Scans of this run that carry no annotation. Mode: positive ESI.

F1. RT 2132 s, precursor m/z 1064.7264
782.5479 (16) | 915.6125 (14) | 919.7013 (12) | 976.9951 (22) | 988.2397 (14) | 996.5188 (46) | 999.3906 (14) | 1005.0256 (17) | 1006.8300 (36) | 1008.8640 (21) | 1009.6707 (35) | 1022.1891 (46) | 1025.1521 (29) | 1029.6129 (15) | 1032.5405 (18) | 1034.9990 (14) | 1035.8241 (15) | 1044.1187 (22) | 1045.3683 (100) | 1047.0088 (29) | 1050.0659 (77) | 1052.3156 (14)

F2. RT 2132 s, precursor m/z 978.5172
681.5370 (9) | 683.6299 (6) | 693.8200 (6) | 699.6332 (5) | 782.6948 (42) | 784.6005 (100) | 790.5812 (11) | 792.6543 (61) | 794.7987 (58) | 800.6385 (8) | 802.7972 (12) | 804.7260 (9) | 835.5821 (6) | 908.7881 (6) | 910.3587 (11) | 920.3321 (6) | 939.9111 (10) | 958.4339 (10) | 959.3878 (8) | 961.2870 (6) | 963.6365 (8) | 964.3139 (7)

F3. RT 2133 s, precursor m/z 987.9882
519.5981 (10) | 547.5175 (5) | 681.5594 (100) | 682.6837 (7) | 709.6172 (47) | 710.6417 (6) | 793.8927 (14) | 825.8218 (14) | 887.8231 (5) | 888.4274 (6) | 957.9470 (4) | 958.6863 (11) | 964.4086 (5) | 967.8370 (4) | 973.1554 (6)

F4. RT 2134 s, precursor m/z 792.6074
548.8494 (5) | 550.8022 (5) | 558.7872 (7) | 606.6516 (6) | 608.8633 (9) | 664.7733 (16) | 666.6639 (44) | 672.6950 (4) | 674.7253 (42) | 676.6931 (54) | 724.6585 (100) | 732.7811 (11) | 734.6846 (29)

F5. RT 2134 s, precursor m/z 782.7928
430.8394 (4) | 432.8972 (4) | 546.6880 (7) | 548.7773 (17) | 550.6921 (11) | 606.7631 (4) | 608.7440 (4) | 662.7017 (6) | 664.6603 (68) | 666.7415 (100) | 722.7202 (10) | 724.6066 (41)

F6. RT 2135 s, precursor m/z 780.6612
430.8152 (5) | 546.7419 (11) | 548.7901 (13) | 606.7358 (6) | 662.6804 (39) | 664.6398 (100) | 720.6966 (7) | 722.5932 (32)

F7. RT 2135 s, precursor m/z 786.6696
432.8401 (4) | 434.8788 (5) | 550.7615 (14) | 552.8286 (15) | 554.6652 (5) | 608.6935 (4) | 610.8272 (9) | 660.6967 (11) | 666.7030 (31) | 668.6989 (100) | 670.6559 (80) | 718.7357 (17) | 726.5923 (20) | 728.6530 (47)

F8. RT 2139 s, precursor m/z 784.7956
432.9271 (4) | 434.7364 (4) | 548.8165 (10) | 550.6874 (19) | 552.7830 (7) | 608.8067 (5) | 610.6745 (4) | 664.7650 (18) | 666.6251 (100) | 668.6639 (92) | 724.7592 (22) | 726.6111 (43)

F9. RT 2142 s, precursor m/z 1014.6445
778.6460 (32) | 780.6169 (88) | 782.6477 (100) | 804.7834 (6) | 810.7595 (37) | 814.4934 (5) | 818.7076 (17) | 820.6666 (39) | 828.5349 (18) | 830.5204 (20) | 836.5176 (3) | 838.4553 (5) | 888.7527 (3) | 946.0681 (3) | 946.6835 (5) | 956.0853 (8) | 956.6857 (10) | 991.6100 (3) | 994.9713 (4) | 999.8317 (19) | 1001.1188 (5) | 1002.7765 (4)

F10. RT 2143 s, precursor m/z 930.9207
653.5307 (22) | 681.6503 (9) | 792.9409 (8) | 794.6190 (100) | 802.6000 (22) | 804.7215 (47) | 812.5984 (17) | 814.6743 (34) | 862.2337 (7) | 871.5710 (8) | 872.6515 (8) | 886.8646 (8) | 888.5544 (12) | 891.7408 (23) | 902.1868 (15) | 907.0236 (37) | 911.6765 (22) | 915.8019 (50) | 916.5214 (15) | 918.5951 (15) | 919.3802 (11) | 923.3624 (7)

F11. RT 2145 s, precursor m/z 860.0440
413.4749 (14) | 575.5433 (16) | 687.5826 (33) | 709.6581 (15) | 765.5157 (15) | 773.1263 (15) | 786.7470 (23) | 800.7005 (24) | 815.7015 (15) | 816.4562 (29) | 819.6019 (14) | 830.3721 (37) | 831.6495 (21) | 836.7719 (38) | 837.5587 (24) | 841.4809 (53) | 845.1440 (100) | 846.0246 (22) | 847.8322 (32) | 848.7441 (52) | 849.9777 (17) | 851.0062 (17)

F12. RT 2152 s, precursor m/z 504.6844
195.0727 (30) | 281.1304 (6) | 337.3079 (5) | 376.7386 (6) | 378.6586 (6) | 382.6656 (4) | 386.8761 (13) | 388.8871 (6) | 444.5006 (6) | 445.4956 (5) | 448.8189 (5) | 459.2017 (5) | 461.4252 (9) | 463.6593 (28) | 467.0047 (5) | 469.4375 (7) | 476.5411 (5) | 486.1281 (18) | 486.8922 (100) | 487.7422 (5) | 488.5479 (6) | 496.0218 (16)

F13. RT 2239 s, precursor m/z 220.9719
131.1492 (3) | 133.0319 (4) | 149.1751 (7) | 165.0887 (12) | 175.0942 (6) | 179.1559 (17) | 193.1461 (20) | 203.1391 (25) | 205.0245 (100) | 206.0266 (42) | 207.0688 (8)

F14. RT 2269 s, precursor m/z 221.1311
72.8894 (100) | 132.9582 (3) | 175.0805 (5) | 179.1049 (7) | 193.1396 (13) | 203.2025 (13) | 205.1026 (82) | 206.1719 (20) | 206.9747 (6)

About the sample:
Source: Actaea racemosa
MS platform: LTQ XL
Preparation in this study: Plant material and supplements extracted; some extracts fractionated by water-methanol steps; analysed by LC-MS/MS on an LTQ XL.
Material: seed extract
Title: Analysis of botanicals and botanical supplements by LC-MS/MS-based molecular networking: approaches for annotating plant metabolites and authentication
Accession: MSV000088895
